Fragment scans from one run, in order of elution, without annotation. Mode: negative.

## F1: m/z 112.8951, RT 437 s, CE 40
Major [over 40%] | 97.930
Moderate [10 to 40%] | 68.995, 112.895
Minor [up to 10%] | 75.936

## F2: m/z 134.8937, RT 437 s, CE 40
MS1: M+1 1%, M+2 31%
Major [over 40%] | 134.894
Minor [up to 10%] | 61.987, 78.917, 99.925

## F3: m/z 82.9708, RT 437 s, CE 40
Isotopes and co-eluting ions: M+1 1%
Major [over 40%] | 54.663

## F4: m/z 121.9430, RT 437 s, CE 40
Major [over 40%] | 61.987
Minor [up to 10%] | 63.991, 121.943

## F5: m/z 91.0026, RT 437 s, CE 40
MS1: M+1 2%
Major [over 40%] | 57.662

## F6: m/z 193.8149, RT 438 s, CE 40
Major [over 40%] | 160.841
Minor [up to 10%] | 158.846, 193.815

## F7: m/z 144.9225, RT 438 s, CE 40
Major [over 40%] | 61.987

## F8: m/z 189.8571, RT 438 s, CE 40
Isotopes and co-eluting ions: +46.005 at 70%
Major [over 40%] | 143.865
Moderate [10 to 40%] | 61.987, 145.862, 161.875, 189.858
Minor [up to 10%] | 116.927

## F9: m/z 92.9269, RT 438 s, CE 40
Major [over 40%] | 92.927

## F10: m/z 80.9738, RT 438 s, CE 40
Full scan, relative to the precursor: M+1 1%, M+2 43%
Major [over 40%] | 80.916

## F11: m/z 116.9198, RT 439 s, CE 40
Major [over 40%] | 99.925, 100.925
Moderate [10 to 40%] | 101.923

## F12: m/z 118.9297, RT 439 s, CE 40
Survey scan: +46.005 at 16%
Major [over 40%] | 61.987

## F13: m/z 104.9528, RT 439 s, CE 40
Major [over 40%] | 54.922, 61.073, 77.072, 78.063, 79.044, 88.976

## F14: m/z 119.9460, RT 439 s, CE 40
Major [over 40%] | 61.987
Minor [up to 10%] | 119.945

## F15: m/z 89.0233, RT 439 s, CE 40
Major [over 40%] | 89.023
Minor [up to 10%] | 87.007

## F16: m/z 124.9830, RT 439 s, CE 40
Major [over 40%] | 61.987
Moderate [10 to 40%] | 72.392, 80.915, 121.601

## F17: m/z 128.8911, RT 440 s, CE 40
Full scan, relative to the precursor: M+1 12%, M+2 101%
Major [over 40%] | 128.891
Minor [up to 10%] | 128.846, 128.921, 128.926, 128.936

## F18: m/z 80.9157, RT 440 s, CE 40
Major [over 40%] | 80.916
Minor [up to 10%] | 80.939

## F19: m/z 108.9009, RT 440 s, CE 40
Major [over 40%] | 108.901
Moderate [10 to 40%] | 65.641, 80.147, 80.613

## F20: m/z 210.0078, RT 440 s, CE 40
Major [over 40%] | 61.987

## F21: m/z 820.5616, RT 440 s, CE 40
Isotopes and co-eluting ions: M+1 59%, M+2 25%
Major [over 40%] | 281.248
Moderate [10 to 40%] | 61.987, 282.252, 770.569, 771.574
Minor [up to 10%] | 78.958, 128.890, 130.888, 168.043, 281.314, 506.321

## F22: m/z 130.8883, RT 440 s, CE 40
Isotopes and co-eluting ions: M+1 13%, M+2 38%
Major [over 40%] | 130.888
Minor [up to 10%] | 115.920

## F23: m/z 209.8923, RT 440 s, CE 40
Major [over 40%] | 61.987

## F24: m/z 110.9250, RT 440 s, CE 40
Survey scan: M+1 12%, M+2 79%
Major [over 40%] | 110.925
Minor [up to 10%] | 68.995

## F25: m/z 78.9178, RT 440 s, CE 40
Major [over 40%] | 78.918
Minor [up to 10%] | 78.896, 78.940

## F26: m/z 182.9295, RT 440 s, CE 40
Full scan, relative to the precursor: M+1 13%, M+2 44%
Major [over 40%] | 61.987, 182.930

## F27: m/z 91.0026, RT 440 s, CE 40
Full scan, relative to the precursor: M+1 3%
Major [over 40%] | 60.419

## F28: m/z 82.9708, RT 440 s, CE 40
Major [over 40%] | 60.344, 68.181

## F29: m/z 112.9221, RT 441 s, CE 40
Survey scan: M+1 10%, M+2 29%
Major [over 40%] | 112.922
Minor [up to 10%] | 53.909, 81.903, 97.930

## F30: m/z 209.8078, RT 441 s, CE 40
Major [over 40%] | 61.987

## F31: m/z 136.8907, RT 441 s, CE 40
Major [over 40%] | 110.925
Moderate [10 to 40%] | 94.930, 136.891

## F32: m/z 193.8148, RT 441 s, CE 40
Major [over 40%] | 160.841
Moderate [10 to 40%] | 158.846
Minor [up to 10%] | 61.987, 164.963, 193.815

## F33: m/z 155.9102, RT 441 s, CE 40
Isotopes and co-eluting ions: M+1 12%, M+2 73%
Major [over 40%] | 61.987, 155.910

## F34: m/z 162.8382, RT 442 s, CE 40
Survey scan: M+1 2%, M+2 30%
Major [over 40%] | 162.838
Minor [up to 10%] | 61.987, 135.006

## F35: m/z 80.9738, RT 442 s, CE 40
Major [over 40%] | 80.916

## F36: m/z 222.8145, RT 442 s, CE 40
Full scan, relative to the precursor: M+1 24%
Major [over 40%] | 128.891, 130.888
Minor [up to 10%] | 129.892, 222.814

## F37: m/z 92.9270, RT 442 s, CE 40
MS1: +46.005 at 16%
Major [over 40%] | 92.927
Minor [up to 10%] | 55.827, 79.211, 82.736

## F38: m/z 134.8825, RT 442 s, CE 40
Major [over 40%] | 99.925
Moderate [10 to 40%] | 92.024

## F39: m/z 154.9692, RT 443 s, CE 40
Major [over 40%] | 61.987
Minor [up to 10%] | 112.922

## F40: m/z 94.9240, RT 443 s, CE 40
Major [over 40%] | 94.925
Minor [up to 10%] | 50.985, 65.572

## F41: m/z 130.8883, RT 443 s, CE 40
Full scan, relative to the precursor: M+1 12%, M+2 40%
Major [over 40%] | 130.888
Minor [up to 10%] | 130.841, 130.925

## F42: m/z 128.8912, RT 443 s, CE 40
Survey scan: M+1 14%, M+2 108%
Major [over 40%] | 128.891
Minor [up to 10%] | 128.846, 128.856, 128.936

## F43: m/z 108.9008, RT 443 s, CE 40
Major [over 40%] | 108.901
Moderate [10 to 40%] | 83.527

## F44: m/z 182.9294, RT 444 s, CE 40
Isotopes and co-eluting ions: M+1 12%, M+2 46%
Major [over 40%] | 61.987, 182.929

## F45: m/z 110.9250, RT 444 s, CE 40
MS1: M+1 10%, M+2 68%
Major [over 40%] | 110.925
Minor [up to 10%] | 80.137, 90.278

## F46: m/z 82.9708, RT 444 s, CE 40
Major [over 40%] | 64.959

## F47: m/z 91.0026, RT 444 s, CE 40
Major [over 40%] | 64.829, 76.934, 78.812

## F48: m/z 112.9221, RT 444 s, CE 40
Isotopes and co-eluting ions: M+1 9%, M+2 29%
Major [over 40%] | 112.922
Minor [up to 10%] | 80.065, 85.591

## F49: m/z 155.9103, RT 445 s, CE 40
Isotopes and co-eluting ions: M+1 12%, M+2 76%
Major [over 40%] | 61.987, 155.910

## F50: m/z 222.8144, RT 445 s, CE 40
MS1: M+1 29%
Major [over 40%] | 128.891, 130.888
Minor [up to 10%] | 110.925, 129.892, 138.920, 222.815

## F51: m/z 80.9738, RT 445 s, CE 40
Major [over 40%] | 52.502

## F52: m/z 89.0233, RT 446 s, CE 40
Major [over 40%] | 89.023
Minor [up to 10%] | 71.012, 78.464

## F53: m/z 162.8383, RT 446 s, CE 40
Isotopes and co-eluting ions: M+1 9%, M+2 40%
Major [over 40%] | 162.839
Moderate [10 to 40%] | 135.006
Minor [up to 10%] | 60.969, 61.987, 76.964, 90.979, 92.959, 94.956, 104.959, 118.974, 120.954, 136.006, 137.003, 147.044

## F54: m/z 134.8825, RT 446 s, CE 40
Major [over 40%] | 92.959, 99.924
Moderate [10 to 40%] | 51.054, 92.026, 93.962, 94.956

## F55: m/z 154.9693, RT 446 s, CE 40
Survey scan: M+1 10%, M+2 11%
Major [over 40%] | 61.987
Moderate [10 to 40%] | 112.922
Minor [up to 10%] | 96.927, 127.983

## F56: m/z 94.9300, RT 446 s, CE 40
Major [over 40%] | 94.929
Moderate [10 to 40%] | 69.695, 75.682

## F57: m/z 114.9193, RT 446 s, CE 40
Major [over 40%] | 99.925, 102.988, 114.918
Moderate [10 to 40%] | 70.998, 86.993, 103.990, 104.985
Minor [up to 10%] | 87.994, 88.990, 100.925

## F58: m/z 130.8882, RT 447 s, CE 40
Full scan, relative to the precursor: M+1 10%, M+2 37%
Major [over 40%] | 130.888
Minor [up to 10%] | 102.988, 103.989, 115.920

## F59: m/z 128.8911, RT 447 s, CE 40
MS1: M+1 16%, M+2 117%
Major [over 40%] | 128.891
Minor [up to 10%] | 86.993, 102.987

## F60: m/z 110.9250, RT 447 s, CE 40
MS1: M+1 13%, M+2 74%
Major [over 40%] | 110.925
Minor [up to 10%] | 53.124, 80.615

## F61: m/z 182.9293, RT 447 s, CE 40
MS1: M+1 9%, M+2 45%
Major [over 40%] | 61.987, 182.929

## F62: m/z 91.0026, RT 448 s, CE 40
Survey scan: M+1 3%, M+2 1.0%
Major [over 40%] | 90.932
Moderate [10 to 40%] | 91.029

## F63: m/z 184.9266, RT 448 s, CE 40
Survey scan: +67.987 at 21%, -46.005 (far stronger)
Major [over 40%] | 61.987, 184.927
Minor [up to 10%] | 80.916

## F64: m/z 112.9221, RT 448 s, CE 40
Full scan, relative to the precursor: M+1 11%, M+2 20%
Major [over 40%] | 112.922
Moderate [10 to 40%] | 102.988
Minor [up to 10%] | 70.998, 86.992

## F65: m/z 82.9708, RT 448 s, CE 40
Major [over 40%] | 56.897, 56.982, 67.967, 73.034, 75.062, 78.004, 79.086

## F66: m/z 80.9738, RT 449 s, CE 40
Major [over 40%] | 79.013

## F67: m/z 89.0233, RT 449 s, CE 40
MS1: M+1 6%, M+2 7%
Major [over 40%] | 89.023
Minor [up to 10%] | 67.146, 71.013

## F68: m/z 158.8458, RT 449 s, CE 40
Major [over 40%] | 61.987, 130.983, 158.846
Moderate [10 to 40%] | 70.998, 86.993, 102.988, 114.988, 131.984
Minor [up to 10%] | 87.993, 100.933, 103.988, 115.920, 115.989, 132.981

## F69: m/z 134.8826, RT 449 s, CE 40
Major [over 40%] | 92.025, 99.925
Moderate [10 to 40%] | 92.960

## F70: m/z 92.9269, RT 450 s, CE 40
Major [over 40%] | 92.927
Minor [up to 10%] | 62.056, 80.122, 83.531

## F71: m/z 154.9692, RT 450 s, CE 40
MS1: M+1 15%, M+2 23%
Major [over 40%] | 61.987
Minor [up to 10%] | 112.922, 126.902

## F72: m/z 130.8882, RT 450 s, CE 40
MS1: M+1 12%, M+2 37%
Major [over 40%] | 130.888
Minor [up to 10%] | 130.841, 130.924, 130.933

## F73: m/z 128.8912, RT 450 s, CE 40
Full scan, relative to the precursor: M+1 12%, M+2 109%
Major [over 40%] | 128.891
Minor [up to 10%] | 128.846, 128.927

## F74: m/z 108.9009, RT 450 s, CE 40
Major [over 40%] | 69.859, 72.811, 108.901

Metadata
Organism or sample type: Homo sapiens
Acquired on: Thermo Q Exactive HF-X Orbitrap
Study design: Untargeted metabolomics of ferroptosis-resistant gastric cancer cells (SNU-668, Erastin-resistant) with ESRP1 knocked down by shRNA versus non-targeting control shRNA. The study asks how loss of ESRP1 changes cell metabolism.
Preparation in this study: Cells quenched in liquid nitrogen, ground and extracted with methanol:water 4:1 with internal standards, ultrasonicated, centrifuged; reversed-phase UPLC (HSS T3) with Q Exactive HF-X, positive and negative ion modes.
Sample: method: negative ion mode; strain: SNU-668 Erastin-resistant; genotype: ESRP1 knockdown (shRNA); material: gastric cancer cells
Dataset: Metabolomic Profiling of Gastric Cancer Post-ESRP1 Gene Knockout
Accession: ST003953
